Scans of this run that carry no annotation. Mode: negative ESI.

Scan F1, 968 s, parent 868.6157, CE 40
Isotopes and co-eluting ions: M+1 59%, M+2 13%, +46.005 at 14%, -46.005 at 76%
strong (>30%): 76.9703 78.9594 108.9966 255.2346 281.2498 283.2648 303.2324 331.2651 744.5542 794.5688
medium (5-30%): 96.9698 102.0410 195.1672 199.2000 255.1118

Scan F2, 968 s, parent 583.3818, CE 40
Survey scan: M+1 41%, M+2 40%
strong (>30%): 254.8210 302.2964 351.3929 424.8611 511.0725

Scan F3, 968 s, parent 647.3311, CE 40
strong (>30%): 78.9593 152.9958 255.2333 302.2877 647.3259
medium (5-30%): 173.8792 382.9702 391.2224 450.7771 473.5594 598.4222

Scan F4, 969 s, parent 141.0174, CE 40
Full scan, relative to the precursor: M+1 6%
strong (>30%): 59.0141
medium (5-30%): 53.8893 73.7608 90.2177 99.9262

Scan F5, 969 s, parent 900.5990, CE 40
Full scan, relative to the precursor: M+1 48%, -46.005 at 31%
strong (>30%): 141.0174
medium (5-30%): 78.9595 129.9454 207.0848 220.1707 294.7112 302.2701 302.3104 390.9949 448.4495 519.4048 538.0751

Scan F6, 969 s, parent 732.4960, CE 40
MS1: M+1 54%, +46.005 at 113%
strong (>30%): 78.9593 255.2338 302.2895
medium (5-30%): 125.0014 148.9615 216.8284 281.2484 283.2630 328.8400 513.8265 584.2856

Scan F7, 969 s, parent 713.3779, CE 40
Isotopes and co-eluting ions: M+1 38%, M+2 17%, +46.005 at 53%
strong (>30%): 87.0089 713.3788
medium (5-30%): 291.2555 469.1641 591.5911

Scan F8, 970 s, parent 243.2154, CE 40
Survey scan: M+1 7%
strong (>30%): 243.2156
medium (5-30%): 72.3463 83.4096 85.1998 116.6998 124.5280 131.8139 209.0845 227.1833

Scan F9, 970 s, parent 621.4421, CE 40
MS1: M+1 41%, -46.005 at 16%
strong (>30%): 58.9979 59.0141 64.8933 102.0161 302.2733 302.3111

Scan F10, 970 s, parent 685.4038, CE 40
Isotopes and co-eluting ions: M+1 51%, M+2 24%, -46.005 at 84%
strong (>30%): 381.1600 625.3825
medium (5-30%): 210.9562 302.2789 302.3161 363.1500 365.1284 423.1148 441.1215
weak (<5%): 124.8376 315.6938 395.1753 432.8021 459.1356 558.4957

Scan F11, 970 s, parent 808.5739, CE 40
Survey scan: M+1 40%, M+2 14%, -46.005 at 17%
strong (>30%): 78.9592 255.2344 302.2740 302.3131 419.2557
medium (5-30%): 57.9169 281.2481 410.0953

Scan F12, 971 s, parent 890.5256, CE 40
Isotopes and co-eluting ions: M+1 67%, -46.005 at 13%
strong (>30%): 115.9210 130.9445
medium (5-30%): 302.3070
weak (<5%): 68.9651 243.7765 423.1407

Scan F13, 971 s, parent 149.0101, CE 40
strong (>30%): 149.0098
medium (5-30%): 71.0508 74.9911 118.0153

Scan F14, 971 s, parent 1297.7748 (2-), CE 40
strong (>30%): 917.4839 917.9783 918.4740
medium (5-30%): 197.2606 206.0478 290.0901 421.9290 666.9111 899.7464 928.5414 935.4028 1297.7679 2095.1965

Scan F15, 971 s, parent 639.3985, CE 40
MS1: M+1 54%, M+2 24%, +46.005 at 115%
strong (>30%): 363.1498 395.1756 639.3982
weak (<5%): 224.9720 379.1439 381.1591 607.3646 623.3643

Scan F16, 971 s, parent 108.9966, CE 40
strong (>30%): 76.9703 108.9966
medium (5-30%): 60.9751 90.9858 94.9809
weak (<5%): 84.0142

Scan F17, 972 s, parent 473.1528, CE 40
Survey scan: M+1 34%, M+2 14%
strong (>30%): 473.1525
medium (5-30%): 69.9573 154.0927 157.1495 214.9149 228.9304 270.9262 423.1162 441.1232 455.1423

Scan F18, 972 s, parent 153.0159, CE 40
strong (>30%): 133.0098
medium (5-30%): 78.9594 153.0160
weak (<5%): 127.1194 134.0092

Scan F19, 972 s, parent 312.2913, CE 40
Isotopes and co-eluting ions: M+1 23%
strong (>30%): 312.2919
medium (5-30%): 154.8038 211.8339 237.9935 302.2755 302.3112

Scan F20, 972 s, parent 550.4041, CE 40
strong (>30%): 550.4047
medium (5-30%): 289.8149 303.1807 304.1842 305.1840 306.1830 359.2232 473.2741

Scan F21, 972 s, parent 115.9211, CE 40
strong (>30%): 99.9261 115.9210
weak (<5%): 100.9261

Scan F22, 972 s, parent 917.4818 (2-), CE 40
strong (>30%): 917.4822
medium (5-30%): 126.0562 290.0884 1544.8813 1545.8595
weak (<5%): 138.0560 142.0513 150.0568 152.9963 154.0518 168.0667 170.0474 180.0682 237.6388 241.0135 276.3149 283.2636 291.0930 302.3072 308.2956 325.3133 487.9097 581.1882 723.4683 843.5608 895.9865 1198.1090

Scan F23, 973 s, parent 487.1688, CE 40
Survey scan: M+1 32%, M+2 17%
strong (>30%): 487.1683
medium (5-30%): 51.9336 80.1023 185.0430 210.0921 225.8532 228.9287 242.9458 284.9382 297.7680 302.2758 302.9477 455.1405 469.1650 473.1522

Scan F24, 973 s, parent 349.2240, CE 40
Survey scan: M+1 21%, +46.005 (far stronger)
strong (>30%): 349.2243
medium (5-30%): 121.0333 276.6962 302.2965 317.1981

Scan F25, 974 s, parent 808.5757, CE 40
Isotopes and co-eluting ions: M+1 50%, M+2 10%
strong (>30%): 78.9591 255.2325 302.2921
medium (5-30%): 125.0006 252.8734 271.2300 320.3224 351.0377 673.4722

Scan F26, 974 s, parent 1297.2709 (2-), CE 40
strong (>30%): 917.4822 917.9813 918.4793
medium (5-30%): 290.0883 302.2758 302.3156 917.2788 917.7872 918.1874 1545.8710 1933.1315 2066.2336
weak (<5%): 919.1237

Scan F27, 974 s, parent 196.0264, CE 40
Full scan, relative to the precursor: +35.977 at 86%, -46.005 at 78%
strong (>30%): 132.0135 133.0095 176.0204
medium (5-30%): 66.0195 82.0769 101.1370 177.0160

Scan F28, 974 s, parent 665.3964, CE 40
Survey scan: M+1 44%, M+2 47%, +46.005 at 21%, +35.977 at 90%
strong (>30%): 53.8117 62.6507 73.3092 100.4323 145.6653 214.2205 665.3953

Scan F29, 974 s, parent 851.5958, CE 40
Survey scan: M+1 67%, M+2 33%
strong (>30%): 607.3723 851.5959
medium (5-30%): 79.0987 232.9343 302.3018 363.1483 437.1664 591.3366 631.2047 732.4932

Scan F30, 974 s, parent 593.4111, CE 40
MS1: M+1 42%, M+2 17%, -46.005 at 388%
strong (>30%): 59.3199 62.2810 101.6597 114.1821 228.6758 290.1534 302.2772 302.3098

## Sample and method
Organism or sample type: Mus musculus
MS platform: Thermo Q Exactive HF hybrid Orbitrap
Material: anterior cingulate cortex
Genotype: wild type
Strain: FVB129 (wild-type control for FMR1)
This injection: chromatography: Reversed phase; Thermo Hypersil GOLD aQ (100 x 2.1mm,1.9um); sample source: Anterior Cingulate Cortex; treatment: WT
Data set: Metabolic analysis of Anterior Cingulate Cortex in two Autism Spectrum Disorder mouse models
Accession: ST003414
